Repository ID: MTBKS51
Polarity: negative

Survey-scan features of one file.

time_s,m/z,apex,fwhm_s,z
375,822.331,2.0e1,5,-
375,160.845,2.0e1,7,-
376,520.319,2.1e1,10,-
376,141.870,8.1e0,5,-
376,100.930,1.2e1,9,-
376,114.948,5.2e0,6,-
376,159.863,5.1e0,4,-
377,172.829,1.8e1,3,-
377,174.823,8.1e0,3,-
377,127.871,1.4e1,5,-
377,100.936,7.1e0,5,-
378,152.895,5.1e0,5,-
379,115.919,2.2e1,12,-
379,643.110,1.2e1,6,-
379,173.873,8.9e0,7,-
379,161.866,7.2e0,4,-
379,229.022,4.7e0,7,-
379,469.167,1.2e1,3,-
379,678.115,8.1e0,3,-
380,112.987,7.1e0,5,-
380,134.898,7.1e0,5,-
380,151.881,7.1e0,6,-
381,101.937,9.1e0,4,-
381,612.095,2.0e1,3,-
381,1083.396,1.2e1,4,-
382,162.984,1.5e1,8,-
382,113.031,6.1e0,4,-
383,170.834,2.6e1,15,-
383,659.273,9.1e0,5,-
383,178.869,8.7e0,8,-
383,615.275,7.1e0,6,-
383,730.034,5.4e0,4,-
383,146.939,1.1e1,3,-
383,133.010,8.1e0,5,-
383,573.310,7.1e0,4,-
383,126.878,5.1e0,3,-
385,134.987,8.1e0,4,-
385,137.006,4.1e1,4,-
385,172.829,1.8e1,3,-
385,160.845,1.3e1,5,-
